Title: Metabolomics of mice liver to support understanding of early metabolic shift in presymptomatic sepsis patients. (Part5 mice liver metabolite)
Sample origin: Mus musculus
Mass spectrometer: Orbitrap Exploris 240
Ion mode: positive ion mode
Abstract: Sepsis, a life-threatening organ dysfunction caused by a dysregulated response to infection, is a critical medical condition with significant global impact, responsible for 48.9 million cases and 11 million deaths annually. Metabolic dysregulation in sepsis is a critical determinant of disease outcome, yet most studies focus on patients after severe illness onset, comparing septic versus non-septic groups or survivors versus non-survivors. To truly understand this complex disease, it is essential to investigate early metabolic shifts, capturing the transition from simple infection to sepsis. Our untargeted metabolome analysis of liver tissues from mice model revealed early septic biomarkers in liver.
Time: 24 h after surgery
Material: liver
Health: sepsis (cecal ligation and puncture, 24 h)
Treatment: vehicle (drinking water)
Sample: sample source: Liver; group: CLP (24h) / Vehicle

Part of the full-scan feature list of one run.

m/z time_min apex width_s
381.298 8.08 6.7e5 16
119.086 8.08 4.8e5 3
173.154 8.08 3.7e5 4
446.254 8.08 3.6e5 3
437.194 8.08 3.6e5 3
184.170 8.08 3.5e5 3
223.169 8.08 3.1e5 13
271.188 8.08 3.0e5 5
115.112 8.08 2.1e5 3
255.157 8.08 2.1e5 5
217.106 8.08 1.7e5 21
215.164 8.08 1.3e5 3
616.177 8.09 7.4e5 3
219.138 8.09 6.2e5 4
620.364 8.09 4.3e5 3
254.211 8.09 4.0e5 3
90.091 8.09 1.2e5 7
230.248 8.10 8.3e5 3
225.185 8.10 1.3e5 10
183.078 8.10 1.2e5 44
190.077 8.10 9.7e4 12
297.204 8.11 6.0e5 71
214.253 8.11 4.5e5 4
283.188 8.11 3.0e5 3
217.122 8.11 2.3e5 5
225.128 8.11 1.9e5 3
331.217 8.12 3.8e5 3
226.217 8.12 1.9e5 3
251.163 8.12 1.6e5 4
102.091 8.12 1.5e5 44
371.315 8.12 1.3e5 44
291.253 8.12 1.1e5 7
141.091 8.12 1.1e5 8
553.407 8.12 1.0e5 9
189.112 8.13 7.7e5 3
129.055 8.13 7.3e5 3
706.328 8.13 4.9e5 3
253.180 8.13 4.1e5 6
143.070 8.13 3.7e5 3
430.346 8.13 3.5e5 3
253.141 8.13 3.1e5 4
111.044 8.13 2.0e5 3
377.301 8.13 1.9e5 14
685.436 8.13 1.4e5 47
185.154 8.13 1.2e5 5
151.112 8.13 1.2e5 5
203.081 8.13 1.1e5 6
167.143 8.13 1.0e5 6
249.146 8.15 7.7e5 4
177.127 8.15 3.9e5 4
135.117 8.15 3.6e5 3
153.127 8.15 3.3e5 5
149.060 8.15 2.8e5 3
200.237 8.15 2.6e5 3
149.132 8.15 2.4e5 5
219.174 8.15 2.4e5 7
153.091 8.15 1.6e5 17
116.071 8.15 1.2e5 18
115.075 8.15 1.2e5 13
290.269 8.16 1.0e6 3
277.180 8.16 8.9e5 3
310.235 8.16 7.3e5 3
135.080 8.16 5.0e5 3
294.206 8.16 3.1e5 3
239.201 8.16 2.5e5 5
243.243 8.16 2.4e5 3
149.096 8.16 2.3e5 3
294.183 8.16 1.9e5 3
279.232 8.16 1.1e5 7
295.226 8.16 9.9e4 9
97.101 8.17 1.1e5 8
387.193 8.18 2.9e5 3
182.009 8.18 2.2e5 3
115.038 8.18 1.2e5 5
217.162 8.19 1.8e5 7
247.227 8.19 1.1e5 13
228.232 8.19 1.0e5 7
252.172 8.20 2.3e5 3
278.888 8.20 1.5e5 44
311.128 8.21 6.2e5 3
223.075 8.21 3.3e5 3
451.353 8.21 3.0e5 3
356.186 8.21 2.7e5 5
363.099 8.21 2.1e5 4
90.091 8.21 1.3e5 37
413.266 8.21 1.1e5 6
230.248 8.22 4.8e5 4
344.243 8.22 2.7e5 3
269.247 8.22 1.1e5 9
248.901 8.22 9.8e4 7
129.127 8.23 3.1e5 3
177.055 8.24 7.0e5 3
163.039 8.24 4.3e5 5
251.128 8.24 4.1e5 4
116.107 8.24 1.5e5 41
200.173 8.24 1.3e5 8
84.081 8.24 1.2e5 43
217.068 8.24 1.2e5 36
111.117 8.25 8.9e5 5
239.162 8.25 8.7e5 4
304.300 8.25 7.3e5 3
645.902 8.25 7.1e5 3
263.082 8.25 4.7e5 4
342.170 8.25 2.9e5 3
203.143 8.25 2.0e5 3
683.294 8.25 2.0e5 52
288.922 8.25 1.2e5 37
158.154 8.25 1.2e5 19
117.091 8.25 1.1e5 7
168.920 8.25 1.0e5 6
476.307 8.25 9.4e4 7
535.837 8.27 9.8e5 3
229.143 8.27 6.6e5 3
135.117 8.27 4.3e5 3
343.209 8.27 2.0e5 3
100.112 8.27 1.4e5 18
83.060 8.27 1.3e5 47
88.112 8.27 1.1e5 37
211.133 8.27 1.1e5 45
315.093 8.28 9.5e5 3
447.283 8.28 7.0e5 3
337.075 8.28 6.9e5 3
299.062 8.28 6.2e5 3
224.062 8.28 6.0e5 3
430.888 8.28 5.5e5 3
332.120 8.28 5.4e5 3
225.061 8.28 4.7e5 3
298.082 8.28 4.6e5 3
432.885 8.28 4.1e5 3
514.325 8.28 3.2e5 3
452.870 8.28 2.4e5 3
454.867 8.28 2.1e5 3
877.534 8.28 1.9e5 3
203.081 8.28 1.1e5 15
98.096 8.28 1.0e5 11
288.253 8.29 8.6e5 3
268.227 8.29 7.6e5 5
744.453 8.29 5.6e5 3
700.427 8.29 4.7e5 3
656.401 8.29 4.6e5 3
832.505 8.29 3.6e5 5
290.209 8.29 2.1e5 5
227.127 8.29 1.2e5 45
243.195 8.30 2.0e5 10
325.201 8.31 5.2e5 3
337.271 8.31 3.8e5 11
207.174 8.31 1.4e5 9
667.414 8.32 8.4e5 4
689.428 8.32 4.9e5 4
185.154 8.32 4.6e5 3
167.143 8.32 2.9e5 4
711.440 8.32 2.7e5 7
267.157 8.32 2.0e5 3
149.132 8.32 1.9e5 5
567.364 8.32 1.7e5 3
279.195 8.33 2.0e5 3
107.086 8.33 1.5e5 46
97.065 8.33 1.5e5 31
315.290 8.33 1.2e5 5
191.179 8.34 1.0e6 4
209.190 8.34 9.4e5 3
249.183 8.34 9.2e5 4
153.127 8.34 3.0e5 4
237.185 8.34 2.4e5 9
121.101 8.34 1.9e5 12
244.227 8.34 1.4e5 7
271.227 8.34 1.3e5 9
263.889 8.34 1.2e5 11
117.091 8.34 1.2e5 27
310.201 8.35 6.4e5 3
315.157 8.35 3.1e5 3
964.585 8.35 3.1e5 3
141.091 8.35 1.1e5 31
876.531 8.36 8.5e5 3
920.559 8.36 6.6e5 3
221.117 8.36 4.9e5 4
272.258 8.36 3.8e5 3
288.253 8.36 3.0e5 4
438.769 8.36 2.2e5 3
460.781 8.36 2.0e5 11
222.112 8.36 1.9e5 51
115.038 8.36 1.7e5 7
173.078 8.36 1.6e5 53
215.093 8.36 1.2e5 37
175.096 8.38 8.1e5 3
403.256 8.38 6.4e5 4
119.034 8.38 4.0e5 3
101.023 8.38 3.8e5 3
269.173 8.38 3.0e5 3
392.243 8.38 2.7e5 3
416.756 8.38 2.6e5 3
253.141 8.38 2.4e5 3
307.248 8.38 2.4e5 5
157.086 8.38 2.2e5 3
225.148 8.38 1.0e5 11
120.102 8.38 1.0e5 30
524.322 8.39 9.4e5 3
436.269 8.39 3.9e5 3
283.175 8.39 1.3e5 47
236.072 8.39 1.3e5 41
